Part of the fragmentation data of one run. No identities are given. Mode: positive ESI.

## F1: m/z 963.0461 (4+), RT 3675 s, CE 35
1036.678   62
1137.255   55
1207.639   44
1912.078   104
1913.192   187
1923.560   62
1954.079   1000
1973.352   80
1983.374   63
1985.178   94
1987.245   388
1989.518   142
1991.013   39
1997.494   743

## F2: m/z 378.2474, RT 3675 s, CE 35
120.872   239
123.019   613
127.103   270
163.200   240
230.976   368
253.300   234
289.067   685
300.915   477
317.031   247
329.067   721
333.295   349
359.954   1000
361.018   935
361.865   670

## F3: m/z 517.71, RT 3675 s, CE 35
155.932   232
238.059   336
289.243   632
337.217   354
345.005   214
390.132   189
424.992   253
432.463   892
442.734   1000
443.871   406
444.511   184
451.894   693
486.057   227
500.475   281

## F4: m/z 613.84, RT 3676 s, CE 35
283.264   332
415.417   266
441.536   468
466.117   361
485.370   283
493.292   292
499.346   393
524.986   624
527.272   265
559.008   396
570.474   561
576.882   418
596.162   1000
599.611   547

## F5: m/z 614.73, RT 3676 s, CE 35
229.232   144
264.998   265
450.201   363
483.043   306
527.379   762
529.097   975
544.423   932
546.979   467
576.181   317
579.447   261
596.328   178
597.189   1000
597.844   268
605.202   316

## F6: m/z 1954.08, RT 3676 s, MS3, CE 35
1881.408   94
1887.179   84
1903.387   28
1909.906   88
1922.730   62
1924.481   33
1932.334   35
1935.800   34
1943.392   1000
1945.537   50
1947.213   81
1949.108   122
1950.658   43
1951.679   458

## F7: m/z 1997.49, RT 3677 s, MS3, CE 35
1883.936   67
1910.124   79
1922.284   64
1935.792   243
1954.071   399
1959.385   1000
1969.219   179
1971.092   146
1972.275   372
1978.088   706
1980.492   169
1989.326   156
1990.856   104
1993.002   308

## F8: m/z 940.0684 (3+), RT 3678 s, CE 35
622.776   318
703.840   488
880.358   355
886.190   619
1227.168   634
1308.435   877
1941.481   489
1944.285   482
1955.668   583
1964.192   367
1975.252   1000
1975.883   280
1993.557   360
1997.867   495

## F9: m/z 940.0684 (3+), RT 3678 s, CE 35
622.941   396
703.954   330
880.048   346
886.003   589
886.617   734
1227.295   1000
1308.321   758
1309.249   283
1930.810   246
1944.695   331
1968.193   448
1985.178   660
1990.591   934
1998.996   524

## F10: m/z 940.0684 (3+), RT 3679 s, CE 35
622.960   137
886.115   299
1227.077   246
1909.580   245
1922.149   194
1933.647   765
1955.186   142
1968.627   333
1972.940   711
1977.594   333
1982.217   154
1983.917   1000
1988.919   188
1992.117   176

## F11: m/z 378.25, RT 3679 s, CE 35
121.145   132
122.997   138
126.920   154
163.023   164
207.113   132
253.127   124
273.089   248
288.979   276
315.068   106
319.326   222
337.071   228
342.838   501
360.116   1000
361.112   916

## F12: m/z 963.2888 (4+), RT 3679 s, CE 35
898.702   166
900.419   145
933.974   267
1037.221   167
1137.429   188
1207.466   440
1922.543   134
1931.207   204
1940.943   167
1951.139   174
1963.951   1000
1987.600   143
1995.862   207
1999.220   590

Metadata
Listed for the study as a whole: food metagenome, blank sample
Acquired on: LTQ-FT (Thermo Fisher Scientific)
Run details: food: Yogurt; organism: food metagenome
Project: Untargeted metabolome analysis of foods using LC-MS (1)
